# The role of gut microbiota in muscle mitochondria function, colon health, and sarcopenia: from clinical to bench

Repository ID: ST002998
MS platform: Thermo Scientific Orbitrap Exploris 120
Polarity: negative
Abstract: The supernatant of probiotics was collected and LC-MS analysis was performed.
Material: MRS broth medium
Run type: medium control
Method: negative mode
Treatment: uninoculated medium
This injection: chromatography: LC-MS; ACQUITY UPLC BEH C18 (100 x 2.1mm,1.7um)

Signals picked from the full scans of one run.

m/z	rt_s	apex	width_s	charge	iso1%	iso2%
663.3	232	2.2e5	3	1	42	-
701.3	232	1.8e5	3	-	-	-
447.2	232	1.5e5	4	-	-	-
463.2	232	9.7e4	4	-	-	-
373.1	233	1.7e6	3	1	20	-
193.0	233	1.4e6	3	-	-	-
218.1	233	1.2e6	4	1	22	18
200.1	233	9.3e5	3	-	-	-
387.1	233	6.3e5	5	-	-	-
276.1	233	5.7e5	9	-	-	-
510.2	233	3.5e5	3	-	-	-
301.1	233	3.2e5	5	-	-	-
671.8	233	2.3e5	5	-	-	-
544.3	233	2.0e5	7	-	-	-
499.2	233	2.0e5	3	-	-	-
495.2	233	1.5e5	10	-	-	-
386.2	233	1.4e5	5	-	-	-
482.2	233	1.2e5	9	-	-	-
523.3	233	9.6e4	7	-	-	-
514.2	233	7.8e4	10	-	-	-
539.2	233	7.7e4	7	-	-	-
94.0	233	7.1e4	12	-	-	-
635.2	233	1.0e6	3	1	34	-
585.2	233	9.7e5	3	1	29	-
608.2	233	8.8e5	3	1	29	-
547.1	233	7.1e5	3	1	46	-
584.3	233	6.5e5	3	-	-	-
502.1	233	5.9e5	4	1	41	-
715.3	233	4.8e5	2	-	-	-
583.3	233	4.5e5	3	-	-	-
459.2	233	4.0e5	4	-	-	-
761.3	233	3.6e5	4	1	43	-
592.2	233	3.5e5	5	-	-	-
206.0	233	3.0e5	5	-	-	-
225.1	233	3.0e5	5	-	-	-
736.3	233	2.7e5	3	-	-	-
185.1	233	2.7e5	5	-	-	-
569.2	233	2.4e5	5	-	-	-
518.2	233	2.2e5	5	-	-	-
711.4	233	2.1e5	5	-	-	-
545.2	233	2.0e5	4	-	-	-
446.2	233	1.7e5	7	-	-	-
709.3	233	1.5e5	3	-	-	-
505.2	233	1.2e5	6	-	-	-
471.2	233	1.1e5	9	-	-	-
820.4	233	1.0e5	7	-	-	-
562.3	233	9.5e4	7	-	-	-
683.2	234	1.8e6	3	1	22	-
420.2	234	1.5e6	7	-	-	-
71.0	234	1.2e6	7	-	-	-
589.2	234	9.3e5	3	-	-	-
743.2	234	7.5e5	2	-	-	-
483.1	234	7.1e5	3	-	-	-
838.2	234	7.0e5	2	1	20	-
255.2	234	6.6e5	16	-	-	-
496.1	234	6.5e5	3	-	-	-
287.1	234	5.6e5	3	-	-	-
665.2	234	5.1e5	3	1	20	-
259.1	234	4.7e5	7	-	-	-
559.2	234	4.4e5	3	-	-	-
439.1	234	4.2e5	4	1	24	-
294.1	234	3.0e5	5	-	-	-
730.3	234	2.8e5	6	-	-	-
415.2	234	2.8e5	7	-	-	-
348.1	234	2.0e5	5	-	-	-
645.3	234	1.9e5	7	-	-	-
622.2	234	1.9e5	7	-	-	-
537.2	234	1.8e5	6	-	-	-
424.2	234	1.5e5	5	-	-	-
547.2	234	1.4e5	4	-	-	-
757.3	234	1.3e5	9	-	-	-
323.1	235	1.5e6	5	-	-	-
388.1	235	1.4e6	3	-	-	-
473.1	235	1.3e6	5	-	-	-
460.2	235	5.5e5	5	-	-	-
706.3	235	4.2e5	3	1	31	-
798.4	235	3.9e5	4	1	42	-
578.2	235	3.9e5	3	-	-	-
651.3	235	3.8e5	7	-	-	-
749.3	235	3.6e5	2	-	-	-
795.4	235	3.4e5	4	1	33	-
614.3	235	3.3e5	4	-	-	-
523.3	235	2.1e5	4	-	-	-
748.3	235	2.0e5	5	-	-	-
570.2	235	1.9e5	4	-	-	-
634.3	235	1.6e5	6	-	-	-
672.3	235	1.4e5	3	-	-	-
271.1	235	1.3e5	5	-	-	-
660.3	235	1.3e5	3	-	-	-
364.1	235	1.5e6	3	-	-	-
688.2	235	5.9e5	3	-	-	-
679.8	235	4.5e5	5	1	27	-
235.0	235	4.4e5	3	-	-	-
300.1	235	4.4e5	3	-	-	-
465.2	235	3.9e5	7	-	-	-
434.2	235	3.7e5	3	-	-	-
648.8	235	3.4e5	3	-	-	-
575.2	235	3.1e5	3	-	-	-
283.3	235	3.1e5	6	-	-	-
428.2	235	2.3e5	3	-	-	-
145.0	235	2.2e5	3	-	-	-
675.3	235	1.9e5	3	-	-	-
606.3	235	1.5e5	9	-	-	-
336.0	235	1.5e5	3	-	-	-
516.2	235	1.2e5	16	-	-	-
382.1	236	1.6e6	3	-	-	-
383.1	236	1.1e6	4	-	-	-
627.3	236	1.1e6	5	1	28	-
304.5	236	8.1e5	3	-	-	-
648.3	236	6.0e5	4	1	24	-
448.2	236	5.7e5	3	-	-	-
646.3	236	5.6e5	3	-	-	-
610.1	236	5.5e5	3	1	21	-
629.8	236	5.4e5	4	-	-	-
331.2	236	4.7e5	5	-	-	-
340.1	236	4.6e5	7	-	-	-
353.1	236	4.1e5	3	-	-	-
494.2	236	4.0e5	10	-	-	-
237.0	236	3.6e5	5	-	-	-
680.3	236	3.5e5	6	1	22	-
432.7	236	3.4e5	3	-	-	-
786.4	236	1.8e5	5	-	-	-
878.9	236	1.8e5	3	-	-	-
322.6	236	1.8e5	3	-	-	-
452.2	236	1.7e5	3	-	-	-
866.4	236	1.6e5	3	-	-	-
500.2	236	1.6e5	11	-	-	-
485.2	236	1.5e5	2	-	-	-
83.0	236	1.3e5	25	-	-	-
879.4	236	1.2e5	4	-	-	-
472.2	236	1.2e5	2	-	-	-
370.7	236	1.1e5	3	-	-	-
870.4	236	1.0e5	3	-	-	-
322.1	236	8.1e4	3	-	-	-
753.4	236	6.6e4	3	-	-	-
425.1	236	6.3e4	3	-	-	-
587.1	237	1.2e6	3	1	11	-
431.1	237	1.0e6	3	1	18	-
650.2	237	8.6e5	3	-	-	-
376.1	237	8.5e5	4	-	-	-
600.3	237	6.5e5	3	-	-	-
588.1	237	2.9e5	4	-	-	-
398.7	237	2.8e5	3	-	-	-
461.2	237	2.8e5	3	-	-	-
571.3	237	2.0e5	4	-	-	-
742.3	237	1.8e5	5	-	-	-
532.2	237	1.7e5	4	-	-	-
598.3	237	1.7e5	4	-	-	-
372.2	237	1.6e5	3	-	-	-
594.2	237	1.1e5	3	-	-	-
765.4	237	9.9e4	3	-	-	-
907.9	237	6.1e4	3	-	-	-
533.2	237	7.3e5	3	1	21	-
189.0	237	3.6e5	5	-	-	-
229.0	237	3.5e5	3	-	-	-
540.2	237	3.0e5	4	1	25	-
301.1	237	2.4e5	3	-	-	-
454.2	237	2.1e5	3	-	-	-
597.3	237	1.8e5	3	-	-	-
566.3	237	1.5e5	5	-	-	-
355.1	237	1.3e5	3	-	-	-
511.2	237	1.0e5	9	-	-	-
567.3	237	1.0e5	3	-	-	-
297.2	237	9.1e4	4	-	-	-
566.8	237	8.8e4	3	-	-	-
445.1	237	8.3e4	3	-	-	-
822.9	237	7.7e4	4	-	-	-
492.2	237	7.4e4	13	-	-	-
634.8	237	6.5e4	3	-	-	-
284.3	237	5.9e4	5	-	-	-
438.6	238	1.1e6	3	-	-	-
650.8	238	9.6e5	3	-	-	-
324.5	238	6.2e5	4	-	-	-
587.3	238	6.0e5	3	1	22	-
499.2	238	5.1e5	7	-	-	-
549.3	238	4.7e5	3	-	-	-
738.3	238	4.7e5	4	1	30	-
658.3	238	3.1e5	3	-	-	-
658.8	238	2.9e5	3	-	-	-
110.0	238	2.7e5	7	-	-	-
385.1	238	2.3e5	3	-	-	-
479.7	238	2.0e5	3	-	-	-
223.0	238	1.8e5	3	-	-	-
531.3	238	1.6e5	3	-	-	-
878.1	238	1.5e5	3	-	-	-
86.0	238	1.3e5	3	-	-	-
652.8	238	1.2e5	5	-	-	-
109.0	238	5.6e4	5	-	-	-
590.8	238	5.1e4	3	-	-	-
470.2	238	4.9e4	3	-	-	-
377.1	239	3.2e5	3	-	-	-
149.0	239	2.8e5	3	-	-	-
601.3	239	2.1e5	7	-	-	-
671.3	239	2.0e5	4	-	-	-
652.3	239	1.8e5	4	-	-	-
718.4	239	1.8e5	5	-	-	-
532.2	239	1.6e5	4	-	-	-
784.3	239	1.4e5	3	1	68	-
637.3	239	1.3e5	4	1	44	-
591.3	239	8.2e4	4	-	-	-
